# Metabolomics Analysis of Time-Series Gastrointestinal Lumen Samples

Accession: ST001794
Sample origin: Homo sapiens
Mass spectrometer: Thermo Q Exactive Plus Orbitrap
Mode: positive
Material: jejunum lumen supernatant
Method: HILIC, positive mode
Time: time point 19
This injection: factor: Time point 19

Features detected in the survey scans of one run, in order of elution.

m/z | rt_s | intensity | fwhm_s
60.0447 | 13 | 8.7e5 | 4
88.1122 | 13 | 8.4e5 | 2
142.0040 | 13 | 1.9e5 | 7
123.1003 | 14 | 8.5e5 | 1
114.0916 | 14 | 4.2e5 | 15
102.1279 | 15 | 1.4e6 | 4
111.0919 | 15 | 4.5e5 | 8
135.1018 | 15 | 1.0e6 | 12
214.1496 | 15 | 4.7e5 | 3
214.0329 | 16 | 6.1e5 | 9
198.1815 | 16 | 2.5e5 | 5
198.1770 | 16 | 2.6e5 | 7
214.1480 | 17 | 5.6e5 | 4
231.1114 | 17 | 1.7e5 | 4
144.9824 | 17 | 1.4e6 | 8
214.0299 | 17 | 5.4e5 | 3
196.1803 | 17 | 1.4e5 | 1
237.0540 | 17 | 1.3e5 | 40
214.0353 | 17 | 4.8e5 | 1
88.1122 | 18 | 8.7e5 | 3
61.0399 | 18 | 5.6e5 | 2
60.0447 | 19 | 9.1e5 | 6
61.0399 | 20 | 6.0e5 | 3
101.0796 | 20 | 5.8e5 | 1
92.0371 | 20 | 2.9e5 | 2
77.0387 | 22 | 1.8e6 | 22
214.1017 | 22 | 9.5e5 | 25
196.1805 | 22 | 1.4e5 | 7
214.0323 | 22 | 5.8e5 | 3
214.1443 | 22 | 5.0e5 | 2
214.0707 | 22 | 2.3e5 | 14
214.0292 | 24 | 3.2e5 | 2
72.0809 | 24 | 2.1e5 | 20
144.9824 | 24 | 1.3e6 | 5
88.1122 | 24 | 9.5e5 | 5
198.1810 | 25 | 2.6e5 | 1
60.0447 | 26 | 8.5e5 | 3
92.0370 | 26 | 2.3e5 | 4
102.1280 | 26 | 1.3e6 | 2
142.0040 | 26 | 1.9e5 | 8
115.1232 | 26 | 1.4e5 | 12
61.0399 | 27 | 5.7e5 | 5
123.0999 | 28 | 9.1e5 | 2
135.1018 | 28 | 7.2e5 | 6
60.0447 | 28 | 8.2e5 | 1
61.0399 | 28 | 5.2e5 | 1
100.0789 | 28 | 1.3e5 | 1
198.1771 | 29 | 2.6e5 | 5
144.9824 | 29 | 1.3e6 | 28
61.0399 | 29 | 5.5e5 | 1
60.0447 | 29 | 8.9e5 | 1
167.1546 | 29 | 1.5e5 | 1
124.0871 | 29 | 2.9e5 | 7
214.0343 | 30 | 6.4e5 | 4
214.1449 | 30 | 5.1e5 | 2
95.0493 | 30 | 3.3e5 | 2
100.0788 | 30 | 1.5e5 | 2
88.1122 | 30 | 9.1e5 | 2
198.1776 | 30 | 2.4e5 | 8
60.0447 | 31 | 8.4e5 | 1
214.0307 | 31 | 5.2e5 | 2
123.1003 | 31 | 8.0e5 | 2
142.0039 | 31 | 1.6e5 | 2
130.1593 | 31 | 1.5e5 | 35
100.0796 | 32 | 1.4e5 | 2
214.1158 | 32 | 1.3e5 | 10
214.1460 | 32 | 5.2e5 | 1
214.0301 | 32 | 4.7e5 | 2
142.0040 | 32 | 1.8e5 | 3
196.1805 | 32 | 1.4e5 | 8
214.0642 | 32 | 1.4e5 | 5
196.1597 | 32 | 1.3e5 | 6
88.1122 | 33 | 9.1e5 | 3
61.0399 | 33 | 6.7e5 | 3
135.1018 | 34 | 7.7e5 | 9
214.0709 | 34 | 3.2e5 | 4
214.1125 | 34 | 2.1e5 | 6
72.0809 | 34 | 1.8e5 | 3
60.0447 | 35 | 9.3e5 | 6
101.0792 | 35 | 6.1e5 | 8
214.0336 | 35 | 5.9e5 | 2
214.1440 | 35 | 3.2e5 | 1
61.0399 | 36 | 5.8e5 | 3
231.1115 | 36 | 1.8e5 | 2
60.0447 | 37 | 8.7e5 | 4
214.1475 | 37 | 6.0e5 | 7
214.0295 | 37 | 4.6e5 | 6
72.0809 | 37 | 2.0e5 | 4
123.1003 | 38 | 7.9e5 | 1
78.0421 | 38 | 1.3e5 | 5
88.1122 | 39 | 9.1e5 | 7
123.0999 | 39 | 9.1e5 | 1
214.0327 | 39 | 5.9e5 | 3
214.1512 | 39 | 2.8e5 | 3
122.0987 | 39 | 1.4e5 | 4
214.0353 | 40 | 5.0e5 | 4
196.1806 | 40 | 1.6e5 | 8
80.0496 | 40 | 2.6e5 | 13
214.0674 | 40 | 1.8e5 | 6
61.0399 | 41 | 5.9e5 | 5
214.1126 | 41 | 1.6e5 | 6
92.0371 | 42 | 2.7e5 | 2
75.0999 | 42 | 1.4e5 | 24
60.0447 | 42 | 8.9e5 | 5
102.1281 | 42 | 1.1e6 | 2
77.0387 | 43 | 1.8e6 | 12
214.1020 | 43 | 9.2e5 | 10
72.0809 | 43 | 1.9e5 | 4
214.0606 | 43 | 1.3e5 | 2
88.1122 | 43 | 8.9e5 | 2
214.0327 | 43 | 6.1e5 | 2
61.0399 | 44 | 6.0e5 | 5
214.1457 | 44 | 5.9e5 | 3
214.0357 | 44 | 3.6e5 | 1
78.0421 | 45 | 1.4e5 | 2
214.0704 | 45 | 3.0e5 | 3
198.1771 | 45 | 2.2e5 | 1
72.0809 | 46 | 2.1e5 | 6
214.0300 | 47 | 4.5e5 | 2
102.1280 | 47 | 1.3e6 | 1
60.0447 | 48 | 8.7e5 | 3
135.1018 | 48 | 7.7e5 | 8
123.1004 | 49 | 6.7e5 | 2
214.1439 | 49 | 3.9e5 | 2
122.0987 | 49 | 1.7e5 | 3
77.0387 | 50 | 1.8e6 | 25
214.0334 | 50 | 6.8e5 | 7
214.0709 | 50 | 2.7e5 | 8
72.0809 | 50 | 2.0e5 | 8
198.1771 | 51 | 2.1e5 | 6
78.0421 | 51 | 1.5e5 | 9
491.2928 | 52 | 8.2e5 | 2
536.3509 | 52 | 3.6e5 | 2
508.3193 | 52 | 1.4e5 | 2
102.1279 | 52 | 1.4e6 | 5
214.1454 | 52 | 4.9e5 | 2
214.0301 | 52 | 4.1e5 | 3
513.2747 | 52 | 1.9e5 | 2
88.1122 | 53 | 8.8e5 | 6
196.1805 | 53 | 1.4e5 | 9
123.1000 | 53 | 8.6e5 | 7
198.1812 | 53 | 1.9e5 | 1
92.0370 | 54 | 3.0e5 | 2
125.1076 | 54 | 1.3e5 | 2
214.1125 | 54 | 1.3e5 | 10
61.0399 | 54 | 6.4e5 | 43
60.0447 | 55 | 8.4e5 | 4
100.0783 | 55 | 1.7e5 | 2
832.2417 | 56 | 2.4e5 | 2
698.2552 | 56 | 1.4e5 | 2
610.1853 | 56 | 2.1e6 | 2
684.2042 | 56 | 1.1e6 | 2
214.0305 | 56 | 5.2e5 | 3
758.2234 | 56 | 4.9e5 | 2
142.0040 | 56 | 1.7e5 | 5
647.4603 | 57 | 1.3e6 | 2
685.4368 | 57 | 3.8e5 | 2
73.7153 | 57 | 3.0e5 | 2
78.7217 | 57 | 2.7e5 | 3
694.4969 | 57 | 2.0e5 | 2
75.6072 | 57 | 2.0e5 | 2
73.7167 | 57 | 1.3e5 | 2
447.3482 | 57 | 1.3e5 | 2
214.1481 | 57 | 5.9e5 | 19
391.2849 | 57 | 4.5e5 | 3
371.3164 | 57 | 3.1e5 | 2
518.3699 | 57 | 3.0e5 | 2
80.0496 | 57 | 2.8e5 | 10
416.3741 | 57 | 2.8e5 | 2
628.1955 | 57 | 2.7e5 | 2
356.2801 | 57 | 2.0e5 | 2
419.3163 | 57 | 2.0e5 | 2
546.4010 | 57 | 1.5e5 | 1
554.1771 | 58 | 2.5e5 | 2
403.2336 | 58 | 2.3e5 | 2
371.1018 | 58 | 2.3e5 | 3
436.3427 | 58 | 2.1e5 | 3
231.1114 | 58 | 1.3e5 | 3
88.1122 | 58 | 8.2e5 | 9
308.2074 | 58 | 4.8e5 | 2
336.2387 | 58 | 4.5e5 | 2
283.2639 | 58 | 4.3e5 | 2
291.1808 | 58 | 3.0e5 | 2
311.2953 | 58 | 2.7e5 | 2
448.2912 | 58 | 2.4e5 | 2
356.2070 | 58 | 1.7e5 | 2
342.3371 | 58 | 1.7e5 | 2
356.3528 | 58 | 1.3e5 | 2
384.2385 | 58 | 1.3e5 | 1
269.2481 | 59 | 1.2e6 | 2
255.2323 | 59 | 9.1e5 | 2
279.1596 | 59 | 7.2e5 | 2
314.3059 | 59 | 5.5e5 | 2
149.0236 | 59 | 5.3e5 | 2
432.3691 | 59 | 4.2e5 | 2
324.2176 | 59 | 4.2e5 | 2
300.2904 | 59 | 4.0e5 | 2
328.3216 | 59 | 2.9e5 | 2
273.2066 | 59 | 2.0e5 | 2
72.0809 | 59 | 1.7e5 | 2
